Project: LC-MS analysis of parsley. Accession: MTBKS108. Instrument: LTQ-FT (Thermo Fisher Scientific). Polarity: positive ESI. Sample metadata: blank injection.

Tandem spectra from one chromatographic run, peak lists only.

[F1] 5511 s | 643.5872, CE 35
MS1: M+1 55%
peak_mz: 235.117, 311.106, 369.360, 370.195, 469.410, 481.438, 483.449, 499.273, 525.356, 585.417, 597.677, 607.903, 616.210, 625.185
I: 28, 33, 24, 33, 47, 38, 40, 25, 58, 34, 31, 38, 24, 100

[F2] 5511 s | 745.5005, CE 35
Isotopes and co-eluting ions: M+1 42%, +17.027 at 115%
peak_mz: 209.155, 293.353, 301.253, 445.082, 569.326, 573.484, 589.628, 615.229, 685.671, 687.644, 699.440, 707.829, 708.948, 727.505
I: 22, 34, 31, 27, 22, 34, 25, 60, 49, 58, 49, 36, 39, 100

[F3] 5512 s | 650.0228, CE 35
peak_mz: 405.385, 561.199, 575.212, 576.763, 587.368, 589.406, 590.835, 591.477, 593.275, 603.395, 613.477, 614.412, 631.495, 632.456
I: 25, 16, 23, 23, 26, 59, 25, 26, 44, 22, 17, 16, 100, 49

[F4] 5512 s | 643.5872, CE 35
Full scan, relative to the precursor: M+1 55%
peak_mz: 278.697, 347.321, 421.327, 422.989, 472.256, 513.339, 529.064, 583.805, 585.574, 591.237, 598.373, 608.791, 626.461, 627.147
I: 39, 22, 20, 23, 19, 21, 24, 26, 29, 37, 19, 43, 100, 40

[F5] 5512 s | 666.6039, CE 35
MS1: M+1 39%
peak_mz: 307.347, 309.213, 337.017, 407.345, 421.304, 433.092, 435.478, 493.101, 497.427, 537.572, 541.531, 607.292, 635.321, 649.423
I: 44, 47, 35, 39, 37, 35, 56, 61, 47, 41, 34, 45, 35, 100

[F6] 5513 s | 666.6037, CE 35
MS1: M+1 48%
peak_mz: 237.189, 363.072, 478.188, 539.442, 552.136, 561.541, 591.185, 604.192, 605.471, 606.704, 617.305, 631.085, 648.513, 649.165
I: 35, 32, 36, 44, 26, 22, 33, 23, 26, 65, 27, 41, 100, 61

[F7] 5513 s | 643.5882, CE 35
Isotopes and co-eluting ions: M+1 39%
peak_mz: 322.947, 328.300, 457.274, 472.502, 514.622, 564.117, 577.332, 587.935, 593.131, 600.388, 609.151, 626.326, 627.511, 635.323
I: 28, 43, 55, 24, 24, 29, 26, 68, 40, 39, 65, 100, 94, 45

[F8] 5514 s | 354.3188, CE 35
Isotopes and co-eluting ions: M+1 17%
peak_mz: 110.973, 129.011, 313.273, 318.353, 331.237, 336.221, 337.249
I: 2, 1, 100, 1, 23, 62, 2

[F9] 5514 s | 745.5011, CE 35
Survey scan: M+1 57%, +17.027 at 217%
peak_mz: 411.175, 453.400, 459.305, 557.554, 573.410, 613.337, 615.411, 656.956, 671.545, 685.505, 687.256, 709.306, 726.697, 727.477
I: 25, 27, 31, 33, 46, 47, 57, 52, 48, 36, 66, 27, 31, 100

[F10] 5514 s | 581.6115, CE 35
peak_mz: 309.220, 319.306, 333.304, 351.283, 395.295, 407.136, 451.365, 477.345, 507.279, 521.387, 545.420, 546.227, 563.316, 564.320
I: 26, 16, 20, 20, 16, 23, 16, 21, 16, 62, 20, 17, 100, 31

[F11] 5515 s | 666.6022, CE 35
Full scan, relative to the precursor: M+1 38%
peak_mz: 279.003, 311.130, 337.149, 355.911, 449.483, 521.470, 552.479, 554.396, 602.526, 606.321, 621.435, 629.675, 648.432, 649.318
I: 12, 13, 12, 13, 11, 12, 14, 20, 15, 19, 15, 11, 100, 61

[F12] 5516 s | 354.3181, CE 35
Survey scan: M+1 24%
peak_mz: 129.009, 215.815, 236.154, 244.275, 264.286, 278.316, 294.222, 295.219, 311.000, 313.200, 318.314, 331.031, 336.289, 337.124
I: 2, 1, 2, 1, 1, 2, 1, 11, 1, 100, 2, 40, 65, 5

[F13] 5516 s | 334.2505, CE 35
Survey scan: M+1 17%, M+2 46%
peak_mz: 114.995, 123.141, 168.892, 195.067, 201.015, 251.126, 263.322, 278.150, 280.259, 282.224, 298.211, 301.002, 318.244, 321.756
I: 1, 4, 2, 2, 2, 3, 5, 1, 100, 7, 8, 3, 41, 1

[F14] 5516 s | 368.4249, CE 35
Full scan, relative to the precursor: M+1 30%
peak_mz: 135.006, 137.002, 195.121, 209.110, 237.195, 266.908, 281.039, 294.759, 309.287, 311.267, 323.397, 327.314, 351.274, 352.412
I: 5, 6, 5, 10, 20, 10, 5, 5, 17, 6, 8, 13, 100, 14

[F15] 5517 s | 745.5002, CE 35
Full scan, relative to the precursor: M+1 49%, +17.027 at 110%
peak_mz: 242.941, 353.285, 389.008, 549.883, 590.803, 669.178, 670.119, 683.594, 686.405, 692.961, 709.083, 710.177, 728.545, 729.371
I: 15, 14, 11, 13, 12, 15, 14, 13, 27, 16, 15, 13, 100, 47

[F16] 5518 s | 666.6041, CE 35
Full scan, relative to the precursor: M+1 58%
peak_mz: 379.184, 462.325, 480.126, 522.738, 553.583, 554.352, 578.341, 592.337, 608.815, 609.485, 613.187, 631.390, 635.395, 648.515
I: 23, 17, 20, 16, 26, 32, 24, 16, 25, 35, 19, 19, 37, 100

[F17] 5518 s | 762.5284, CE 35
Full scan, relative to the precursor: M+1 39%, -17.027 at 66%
peak_mz: 308.912, 390.397, 407.324, 554.592, 611.511, 662.768, 675.863, 704.110, 717.265, 727.157, 743.539, 744.444, 745.472, 753.115
I: 18, 14, 17, 14, 17, 15, 15, 25, 13, 14, 15, 100, 15, 14

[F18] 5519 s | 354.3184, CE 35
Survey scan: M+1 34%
peak_mz: 295.050, 313.272, 318.320, 326.331, 331.128, 336.246, 337.092
I: 7, 100, 2, 1, 46, 49, 3

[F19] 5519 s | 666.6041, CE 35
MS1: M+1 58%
peak_mz: 347.266, 421.915, 435.128, 437.290, 445.262, 521.286, 551.245, 565.423, 578.603, 579.396, 593.543, 605.722, 607.336, 649.271
I: 38, 22, 20, 30, 20, 28, 22, 22, 42, 37, 31, 26, 67, 100

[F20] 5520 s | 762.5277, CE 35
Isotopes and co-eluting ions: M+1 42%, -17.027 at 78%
peak_mz: 285.182, 310.951, 444.881, 457.746, 493.076, 532.745, 576.460, 640.678, 686.007, 702.408, 703.343, 714.752, 727.493, 730.578
I: 83, 47, 48, 40, 42, 77, 65, 71, 47, 100, 84, 59, 44, 46

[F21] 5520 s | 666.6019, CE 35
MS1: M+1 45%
peak_mz: 319.129, 375.206, 441.297, 495.179, 515.390, 537.470, 551.139, 553.767, 605.518, 607.395, 621.209, 635.368, 649.212, 650.087
I: 32, 24, 21, 18, 20, 23, 22, 23, 19, 100, 24, 20, 100, 23

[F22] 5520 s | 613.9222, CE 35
peak_mz: 295.051, 325.046, 353.012, 409.392, 423.455, 425.140, 439.406, 453.386, 481.320, 553.433, 554.220, 568.016, 595.380, 596.277
I: 29, 35, 26, 23, 22, 29, 31, 25, 40, 56, 24, 24, 88, 100

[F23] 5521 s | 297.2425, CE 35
peak_mz: 123.129, 139.069, 181.217, 195.170, 197.183, 237.130, 239.088, 250.943, 255.132, 261.148, 263.184, 279.096, 280.291, 281.161
I: 4, 3, 2, 3, 3, 2, 8, 4, 3, 11, 3, 100, 15, 8

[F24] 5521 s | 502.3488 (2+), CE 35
peak_mz: 251.721, 295.404, 317.213, 352.723, 354.291, 401.060, 430.719, 445.272, 452.958, 471.476, 484.309, 485.135, 493.730, 860.354
I: 4, 4, 6, 3, 3, 3, 100, 4, 4, 4, 20, 9, 25, 19

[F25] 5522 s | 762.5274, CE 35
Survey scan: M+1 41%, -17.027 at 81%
peak_mz: 332.293, 407.296, 418.067, 439.825, 443.791, 457.372, 632.245, 659.604, 662.366, 677.422, 700.201, 718.144, 726.172, 744.220
I: 18, 26, 15, 28, 16, 30, 23, 14, 12, 18, 14, 26, 15, 100

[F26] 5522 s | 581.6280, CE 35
peak_mz: 251.303, 291.305, 367.213, 395.203, 421.473, 451.417, 493.556, 507.310, 521.263, 523.229, 535.396, 537.407, 563.500, 564.516
I: 25, 25, 40, 28, 28, 21, 38, 51, 68, 35, 32, 31, 100, 44

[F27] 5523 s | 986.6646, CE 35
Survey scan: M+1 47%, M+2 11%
peak_mz: 291.185, 335.232, 341.002, 352.892, 465.548, 485.324, 583.533, 601.367, 617.284, 655.339, 705.622, 731.962, 925.618, 969.295
I: 8, 4, 3, 7, 2, 5, 3, 4, 3, 2, 2, 3, 5, 100

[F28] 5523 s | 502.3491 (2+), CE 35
peak_mz: 251.491, 273.658, 425.220, 427.987, 430.633, 431.333, 443.583, 456.196, 484.549, 485.453, 493.813, 564.452, 766.333, 860.364
I: 3, 2, 2, 2, 100, 4, 2, 3, 6, 5, 23, 3, 4, 10

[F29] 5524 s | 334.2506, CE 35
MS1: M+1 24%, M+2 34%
peak_mz: 245.250, 263.199, 280.211, 281.002, 298.202, 316.104, 317.014
I: 1, 3, 100, 1, 8, 30, 2

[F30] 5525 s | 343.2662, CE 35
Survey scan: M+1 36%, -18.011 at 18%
peak_mz: 108.979, 122.986, 174.971, 193.226, 225.150, 249.233, 254.975, 283.290, 287.230, 297.303, 301.233, 307.359, 325.202, 325.916
I: 2, 3, 1, 1, 1, 2, 2, 2, 1, 2, 5, 4, 100, 2

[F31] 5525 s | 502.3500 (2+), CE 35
peak_mz: 295.467, 352.847, 380.956, 395.680, 430.723, 453.125, 475.709, 484.333, 485.248, 493.720, 643.075, 810.375, 860.115, 860.719
I: 8, 5, 4, 4, 100, 5, 4, 14, 11, 17, 4, 5, 12, 6

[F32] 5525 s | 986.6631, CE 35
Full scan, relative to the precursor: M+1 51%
peak_mz: 291.211, 351.046, 414.108, 466.789, 484.977, 547.373, 601.704, 730.936, 749.774, 885.319, 924.838, 963.073, 968.675, 969.371
I: 14, 10, 7, 8, 8, 6, 10, 14, 6, 5, 7, 15, 21, 100

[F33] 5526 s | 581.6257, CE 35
peak_mz: 291.043, 295.235, 323.128, 335.234, 363.351, 393.349, 493.354, 495.781, 517.319, 521.218, 523.645, 535.161, 563.396, 564.461
I: 24, 30, 24, 31, 27, 26, 82, 27, 28, 100, 37, 43, 85, 48

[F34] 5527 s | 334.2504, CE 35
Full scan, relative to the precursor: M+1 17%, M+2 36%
peak_mz: 263.142, 280.203, 298.163, 298.950, 316.095, 316.972
I: 3, 100, 8, 2, 35, 5

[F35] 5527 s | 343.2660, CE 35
peak_mz: 109.015, 123.067, 137.121, 175.034, 181.062, 209.165, 255.077, 269.165, 301.302, 307.215, 312.117, 325.204, 326.161, 333.957
I: 4, 2, 2, 2, 1, 1, 2, 2, 4, 5, 1, 100, 2, 1

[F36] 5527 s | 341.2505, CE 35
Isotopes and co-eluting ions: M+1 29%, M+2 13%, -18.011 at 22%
peak_mz: 121.124, 143.061, 149.106, 159.070, 169.000, 173.001, 182.870, 186.935, 209.101, 229.130, 247.151, 305.224, 313.344, 323.269
I: 4, 3, 2, 3, 3, 5, 2, 3, 3, 6, 9, 4, 2, 100

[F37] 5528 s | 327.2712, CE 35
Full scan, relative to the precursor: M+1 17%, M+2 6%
peak_mz: 123.070, 129.059, 130.008, 146.121, 156.047, 214.005, 240.217, 245.959, 250.224, 282.334, 292.188, 297.103, 310.226, 311.113
I: 2, 4, 3, 2, 3, 3, 3, 2, 8, 5, 6, 4, 100, 4

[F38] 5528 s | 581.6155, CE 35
peak_mz: 237.003, 307.148, 309.227, 321.350, 335.375, 435.171, 437.416, 507.313, 520.806, 521.426, 535.175, 545.424, 563.376, 564.276
I: 18, 19, 22, 20, 17, 26, 21, 17, 41, 28, 25, 18, 100, 21

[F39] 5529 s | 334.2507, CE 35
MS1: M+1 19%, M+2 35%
peak_mz: 245.235, 263.279, 280.211, 298.258, 316.098, 317.141
I: 1, 2, 100, 8, 27, 3

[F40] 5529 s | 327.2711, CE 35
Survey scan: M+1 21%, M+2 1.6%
peak_mz: 123.088, 137.027, 157.031, 181.018, 182.987, 196.998, 214.894, 251.041, 252.943, 254.997, 283.106, 293.311, 297.201, 311.204
I: 4, 4, 5, 4, 6, 6, 5, 11, 23, 15, 7, 6, 11, 100

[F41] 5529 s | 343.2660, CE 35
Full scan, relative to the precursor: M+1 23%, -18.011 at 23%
peak_mz: 109.091, 111.001, 122.986, 137.113, 149.192, 174.966, 247.235, 249.131, 255.139, 301.121, 307.198, 325.279, 326.127, 326.904
I: 2, 1, 4, 3, 2, 3, 4, 3, 3, 5, 5, 100, 1, 1

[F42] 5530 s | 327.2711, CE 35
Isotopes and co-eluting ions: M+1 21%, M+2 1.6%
peak_mz: 111.064, 123.121, 130.097, 214.099, 228.168, 249.015, 250.158, 282.227, 292.114, 297.257, 300.265, 309.227, 310.250, 311.051
I: 2, 2, 3, 3, 5, 5, 4, 5, 7, 6, 3, 4, 100, 2

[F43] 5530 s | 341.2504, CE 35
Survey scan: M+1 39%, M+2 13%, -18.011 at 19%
peak_mz: 107.002, 135.127, 169.033, 173.065, 183.078, 209.097, 211.098, 229.174, 247.081, 267.202, 295.330, 299.267, 305.236, 323.260
I: 2, 3, 3, 3, 2, 4, 2, 6, 7, 2, 4, 2, 6, 100

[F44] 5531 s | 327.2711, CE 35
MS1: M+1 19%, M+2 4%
peak_mz: 136.994, 174.834, 181.107, 183.113, 197.167, 215.036, 238.955, 249.181, 250.853, 252.957, 255.201, 283.281, 297.186, 311.162
I: 3, 6, 4, 6, 5, 4, 3, 3, 13, 18, 20, 3, 6, 100

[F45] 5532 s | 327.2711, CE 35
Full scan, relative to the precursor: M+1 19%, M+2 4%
peak_mz: 111.027, 129.003, 143.031, 144.140, 213.259, 214.192, 228.274, 249.220, 250.309, 282.262, 292.151, 300.227, 310.192, 310.956
I: 2, 5, 2, 2, 2, 4, 3, 3, 7, 6, 6, 3, 100, 3

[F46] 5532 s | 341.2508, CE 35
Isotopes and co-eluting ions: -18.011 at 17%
peak_mz: 135.156, 143.078, 159.050, 165.149, 173.068, 182.922, 187.077, 209.140, 228.195, 229.146, 247.071, 253.060, 305.328, 323.231
I: 4, 3, 4, 3, 4, 3, 3, 3, 3, 7, 8, 3, 7, 100

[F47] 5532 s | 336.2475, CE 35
peak_mz: 123.022, 168.894, 234.213, 250.852, 263.216, 278.104, 280.279, 282.217, 298.120, 300.227, 300.979, 318.127, 318.978, 328.094
I: 8, 6, 5, 3, 7, 5, 100, 11, 7, 8, 5, 54, 24, 2

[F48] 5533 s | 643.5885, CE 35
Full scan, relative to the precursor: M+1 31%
peak_mz: 251.136, 311.191, 337.139, 371.125, 415.366, 441.242, 493.118, 526.028, 540.097, 545.566, 569.253, 597.507, 608.172, 625.467
I: 17, 21, 26, 23, 18, 20, 20, 15, 19, 32, 51, 18, 17, 100

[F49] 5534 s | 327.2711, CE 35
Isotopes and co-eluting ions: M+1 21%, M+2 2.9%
peak_mz: 137.114, 174.883, 181.061, 182.815, 197.053, 215.109, 229.061, 241.027, 251.067, 252.903, 255.087, 283.223, 293.113, 311.192
I: 5, 5, 4, 7, 4, 5, 4, 4, 21, 19, 16, 7, 4, 100

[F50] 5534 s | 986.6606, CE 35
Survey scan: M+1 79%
peak_mz: 291.236, 335.082, 351.121, 397.114, 485.360, 503.006, 843.613, 856.780, 872.876, 915.772, 919.226, 925.307, 952.526, 969.254
I: 4, 3, 4, 5, 3, 4, 5, 4, 3, 4, 4, 7, 4, 100

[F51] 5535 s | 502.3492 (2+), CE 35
peak_mz: 221.084, 371.253, 395.225, 396.585, 430.789, 439.007, 445.365, 467.022, 484.582, 485.305, 493.689, 494.419, 860.471, 861.440
I: 3, 3, 3, 4, 100, 2, 3, 4, 9, 9, 59, 4, 8, 4

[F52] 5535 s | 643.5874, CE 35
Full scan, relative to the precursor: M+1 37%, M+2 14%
peak_mz: 221.210, 279.033, 297.330, 313.269, 365.109, 423.471, 490.233, 509.511, 583.542, 585.495, 600.781, 608.339, 625.363, 626.680
I: 23, 28, 23, 38, 25, 44, 22, 22, 52, 53, 25, 26, 100, 38

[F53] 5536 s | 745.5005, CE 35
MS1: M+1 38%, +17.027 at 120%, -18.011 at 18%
peak_mz: 251.171, 293.242, 325.367, 343.354, 377.433, 399.219, 423.209, 441.113, 573.578, 615.437, 687.468, 699.148, 726.830, 727.508
I: 18, 14, 21, 16, 17, 13, 13, 14, 100, 14, 19, 19, 38, 70

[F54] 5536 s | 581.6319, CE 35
peak_mz: 177.106, 320.141, 337.121, 349.422, 365.284, 393.297, 465.315, 477.241, 507.349, 521.367, 522.360, 537.588, 563.297, 564.271
I: 12, 16, 14, 17, 22, 29, 17, 13, 29, 73, 12, 12, 100, 17

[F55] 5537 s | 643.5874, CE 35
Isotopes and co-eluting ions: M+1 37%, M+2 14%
peak_mz: 224.948, 261.288, 297.104, 337.309, 473.354, 487.168, 539.239, 584.566, 585.448, 601.331, 608.175, 608.983, 626.559, 627.448
I: 30, 49, 30, 35, 41, 38, 34, 33, 52, 46, 59, 58, 100, 65

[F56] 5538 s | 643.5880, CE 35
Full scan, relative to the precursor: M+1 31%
peak_mz: 295.046, 353.072, 390.345, 396.928, 499.438, 510.736, 512.265, 555.504, 569.370, 584.169, 597.154, 607.254, 612.190, 625.371
I: 37, 21, 22, 21, 29, 40, 21, 21, 53, 35, 32, 27, 25, 100

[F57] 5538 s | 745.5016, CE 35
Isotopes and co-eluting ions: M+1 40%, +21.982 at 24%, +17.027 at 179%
peak_mz: 366.975, 423.030, 457.313, 492.737, 501.460, 559.223, 573.580, 614.017, 656.938, 671.118, 683.929, 687.099, 701.585, 727.870
I: 47, 46, 57, 28, 32, 30, 89, 43, 30, 48, 25, 28, 49, 100

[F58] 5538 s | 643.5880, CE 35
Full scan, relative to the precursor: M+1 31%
peak_mz: 323.067, 353.165, 395.375, 471.103, 570.167, 582.428, 584.741, 586.190, 595.452, 598.615, 600.875, 613.155, 626.919, 627.571
I: 39, 82, 61, 37, 41, 47, 43, 56, 35, 41, 100, 91, 93, 42

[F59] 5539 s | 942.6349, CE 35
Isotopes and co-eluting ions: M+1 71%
peak_mz: 291.249, 308.852, 440.478, 441.441, 529.188, 617.206, 791.295, 854.343, 881.230, 882.362, 885.773, 897.792, 924.633, 925.427
I: 7, 13, 5, 6, 9, 6, 5, 4, 13, 5, 4, 6, 14, 100

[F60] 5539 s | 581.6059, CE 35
peak_mz: 279.242, 353.174, 379.383, 421.256, 451.267, 467.422, 493.450, 507.091, 521.308, 522.088, 523.321, 535.399, 545.132, 563.447
I: 19, 14, 15, 13, 15, 24, 12, 20, 68, 18, 23, 13, 23, 100

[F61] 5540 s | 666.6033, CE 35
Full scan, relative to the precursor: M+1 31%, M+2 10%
peak_mz: 297.970, 311.217, 393.415, 407.303, 422.239, 438.259, 452.662, 546.336, 562.340, 577.573, 609.337, 636.519, 648.644, 649.383
I: 19, 30, 18, 20, 17, 19, 20, 21, 21, 24, 20, 19, 100, 33

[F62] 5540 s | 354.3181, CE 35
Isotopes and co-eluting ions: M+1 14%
peak_mz: 129.107, 185.069, 265.327, 295.205, 296.186, 300.157, 309.025, 313.276, 318.255, 326.387, 330.966, 333.340, 336.250, 337.234
I: 2, 1, 1, 8, 1, 1, 1, 100, 1, 2, 37, 2, 52, 7

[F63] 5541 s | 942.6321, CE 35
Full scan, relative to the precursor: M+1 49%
peak_mz: 270.169, 291.275, 319.380, 353.258, 397.257, 449.258, 479.315, 513.357, 615.113, 617.250, 640.242, 749.603, 793.304, 925.326
I: 3, 6, 3, 4, 3, 3, 2, 4, 8, 3, 3, 3, 3, 100

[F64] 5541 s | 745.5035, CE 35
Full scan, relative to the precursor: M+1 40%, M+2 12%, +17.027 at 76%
peak_mz: 313.198, 351.212, 376.331, 391.478, 491.232, 587.472, 595.782, 645.328, 654.041, 685.621, 687.524, 710.678, 724.191, 727.402
I: 37, 28, 25, 46, 26, 38, 29, 26, 47, 43, 27, 26, 30, 100

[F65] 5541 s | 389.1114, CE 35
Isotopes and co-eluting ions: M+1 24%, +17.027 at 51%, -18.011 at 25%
peak_mz: 137.037, 212.960, 221.057, 235.071, 269.188, 271.277, 292.300, 301.311, 323.155, 330.239, 341.292, 348.288, 371.368, 372.015
I: 50, 25, 19, 30, 19, 17, 17, 23, 32, 18, 24, 29, 100, 41

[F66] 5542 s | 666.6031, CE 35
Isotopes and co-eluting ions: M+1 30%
peak_mz: 253.076, 311.200, 364.843, 387.212, 542.718, 579.367, 589.397, 606.489, 617.393, 620.530, 630.254, 631.255, 648.254, 649.332
I: 33, 41, 25, 29, 24, 28, 43, 30, 32, 39, 27, 34, 100, 72

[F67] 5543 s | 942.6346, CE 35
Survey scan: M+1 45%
peak_mz: 335.355, 353.221, 377.413, 415.169, 425.257, 429.379, 485.178, 618.443, 661.467, 705.793, 749.071, 837.066, 924.200, 925.187
I: 4, 5, 4, 2, 2, 3, 2, 2, 4, 4, 3, 6, 6, 100

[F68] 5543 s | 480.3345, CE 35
peak_mz: 189.884, 213.212, 276.729, 330.730, 337.135, 362.189, 374.654, 393.292, 408.690, 422.259, 461.950, 462.814, 471.708, 472.693
I: 4, 3, 4, 4, 5, 4, 4, 5, 100, 4, 4, 12, 30, 5

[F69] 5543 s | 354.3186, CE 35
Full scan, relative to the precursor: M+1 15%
peak_mz: 129.004, 167.197, 249.256, 266.175, 278.325, 280.228, 295.227, 309.846, 313.268, 319.285, 326.688, 331.080, 336.284, 337.221
I: 3, 1, 3, 2, 3, 2, 11, 1, 100, 3, 3, 41, 94, 6

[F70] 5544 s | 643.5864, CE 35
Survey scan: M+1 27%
peak_mz: 281.120, 383.147, 389.433, 442.184, 504.895, 514.188, 559.168, 573.200, 584.742, 600.613, 609.051, 626.342, 627.139, 629.545
I: 28, 39, 23, 19, 29, 46, 34, 37, 62, 35, 65, 100, 75, 21

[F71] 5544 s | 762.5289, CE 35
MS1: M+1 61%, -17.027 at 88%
peak_mz: 308.218, 332.256, 439.847, 507.873, 562.612, 584.983, 628.392, 644.356, 662.047, 672.067, 688.779, 702.358, 744.428, 745.427
I: 18, 22, 20, 31, 22, 30, 25, 18, 20, 17, 18, 49, 100, 74

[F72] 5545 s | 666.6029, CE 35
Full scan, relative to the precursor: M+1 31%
peak_mz: 230.926, 253.963, 255.159, 410.320, 461.435, 465.274, 466.813, 565.174, 592.320, 606.697, 609.421, 621.376, 648.428, 649.594
I: 16, 13, 14, 14, 15, 25, 15, 14, 15, 15, 16, 22, 100, 28

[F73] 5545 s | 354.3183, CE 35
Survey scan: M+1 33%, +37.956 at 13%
peak_mz: 128.987, 209.176, 251.155, 294.973, 296.188, 313.213, 318.325, 320.142, 330.960, 336.250, 337.367
I: 1, 1, 1, 7, 1, 100, 2, 1, 31, 67, 3

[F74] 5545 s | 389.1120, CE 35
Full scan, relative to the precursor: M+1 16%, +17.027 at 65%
peak_mz: 134.917, 135.963, 137.036, 219.031, 256.027, 262.910, 283.135, 296.943, 333.207, 353.096, 357.154, 360.373, 371.416, 372.109
I: 18, 27, 27, 23, 18, 23, 38, 18, 19, 20, 21, 37, 100, 33

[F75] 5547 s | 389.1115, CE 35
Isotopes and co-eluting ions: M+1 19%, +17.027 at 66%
peak_mz: 151.118, 169.062, 203.140, 255.260, 269.283, 282.791, 296.966, 329.238, 353.354, 354.260, 357.929, 360.352, 370.065, 371.151
I: 13, 17, 19, 17, 15, 22, 30, 16, 23, 12, 22, 13, 15, 100

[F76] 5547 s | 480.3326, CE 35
peak_mz: 279.130, 297.166, 352.660, 400.315, 406.237, 408.725, 420.384, 424.258, 434.200, 439.167, 444.512, 462.386, 463.230, 471.730
I: 3, 4, 3, 6, 5, 100, 7, 6, 4, 7, 9, 22, 5, 16

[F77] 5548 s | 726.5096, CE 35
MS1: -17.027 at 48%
peak_mz: 321.220, 335.922, 597.505, 599.550, 604.010, 627.609, 630.291, 638.661, 652.314, 662.200, 682.437, 695.365, 696.356, 709.099
I: 18, 22, 100, 18, 20, 27, 18, 22, 19, 21, 21, 41, 17, 75

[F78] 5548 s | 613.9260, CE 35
peak_mz: 258.288, 267.118, 309.163, 339.277, 409.096, 427.331, 441.312, 452.913, 481.125, 539.481, 551.231, 567.304, 595.513, 596.550
I: 35, 55, 48, 37, 60, 41, 59, 34, 48, 100, 37, 37, 78, 41

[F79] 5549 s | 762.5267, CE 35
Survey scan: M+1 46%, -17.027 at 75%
peak_mz: 361.226, 369.239, 418.755, 464.982, 514.264, 573.285, 577.794, 601.371, 688.367, 700.751, 709.383, 716.482, 744.371, 745.472
I: 30, 30, 26, 36, 31, 33, 41, 53, 35, 28, 34, 31, 100, 99

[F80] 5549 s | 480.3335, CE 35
peak_mz: 259.979, 280.048, 291.271, 380.281, 392.251, 408.751, 418.474, 420.313, 422.254, 423.466, 434.338, 462.351, 463.295, 471.865
I: 3, 3, 4, 4, 6, 100, 5, 10, 12, 3, 4, 26, 3, 20

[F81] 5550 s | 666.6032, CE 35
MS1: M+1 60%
peak_mz: 269.167, 279.183, 325.143, 397.168, 465.283, 477.287, 523.950, 593.518, 607.331, 621.469, 623.317, 639.240, 649.348, 650.506
I: 13, 12, 14, 11, 10, 17, 18, 18, 20, 15, 15, 15, 100, 13

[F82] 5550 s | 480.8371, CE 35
peak_mz: 349.387, 377.218, 393.305, 397.270, 408.743, 421.233, 423.392, 431.160, 434.282, 443.878, 462.276, 463.417, 471.690, 475.347
I: 4, 4, 4, 4, 100, 5, 10, 3, 3, 3, 30, 10, 89, 3

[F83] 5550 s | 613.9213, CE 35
peak_mz: 307.053, 309.260, 311.072, 369.173, 425.091, 427.453, 451.233, 481.068, 499.474, 511.169, 553.277, 578.142, 595.488, 596.396
I: 33, 33, 44, 32, 43, 52, 41, 39, 43, 50, 73, 46, 94, 100

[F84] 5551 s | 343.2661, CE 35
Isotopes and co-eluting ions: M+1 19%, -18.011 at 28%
peak_mz: 109.049, 123.026, 137.089, 151.136, 175.106, 181.152, 247.259, 249.277, 255.099, 297.216, 301.313, 307.165, 325.197, 326.386
I: 3, 4, 2, 2, 3, 1, 2, 2, 2, 2, 5, 5, 100, 2

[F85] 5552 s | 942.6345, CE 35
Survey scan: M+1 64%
peak_mz: 291.253, 335.995, 411.079, 456.697, 573.650, 580.920, 661.272, 838.567, 841.314, 853.607, 883.098, 884.834, 897.572, 926.117
I: 5, 4, 5, 7, 10, 5, 4, 4, 9, 5, 5, 4, 8, 100

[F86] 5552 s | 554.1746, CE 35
peak_mz: 339.148, 349.237, 379.437, 407.163, 437.007, 479.293, 491.342, 493.376, 495.424, 507.321, 518.788, 535.327, 536.292, 537.149
I: 15, 14, 21, 17, 24, 25, 14, 31, 23, 20, 16, 100, 52, 14

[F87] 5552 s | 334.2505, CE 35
peak_mz: 108.999, 123.085, 141.084, 170.993, 256.847, 263.232, 270.973, 280.169, 289.841, 298.152, 299.073, 316.160, 317.101, 325.805
I: 2, 1, 2, 2, 2, 1, 2, 100, 2, 3, 3, 34, 9, 1

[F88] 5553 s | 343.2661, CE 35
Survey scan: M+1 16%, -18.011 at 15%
peak_mz: 108.925, 111.046, 123.090, 137.079, 150.971, 175.088, 182.834, 197.092, 247.271, 249.188, 255.158, 301.273, 324.736, 325.355
I: 5, 2, 7, 4, 2, 3, 2, 2, 3, 7, 3, 8, 18, 100

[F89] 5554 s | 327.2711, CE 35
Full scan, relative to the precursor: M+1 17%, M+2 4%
peak_mz: 129.011, 129.998, 143.000, 170.068, 200.063, 214.182, 228.131, 249.147, 250.130, 282.045, 292.114, 297.090, 310.161, 310.999
I: 3, 2, 2, 3, 2, 4, 3, 3, 4, 5, 5, 5, 100, 3

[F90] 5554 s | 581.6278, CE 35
peak_mz: 292.999, 295.128, 335.199, 367.117, 381.180, 407.360, 433.316, 467.280, 493.386, 521.293, 523.344, 535.276, 537.167, 563.373
I: 21, 29, 17, 16, 18, 29, 16, 16, 22, 84, 22, 30, 18, 100

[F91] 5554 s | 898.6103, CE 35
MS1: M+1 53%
peak_mz: 265.141, 291.226, 317.287, 469.719, 510.981, 555.198, 585.414, 613.553, 617.168, 632.273, 710.725, 792.941, 880.741, 881.387
I: 4, 8, 4, 6, 5, 7, 5, 7, 4, 6, 6, 10, 11, 100
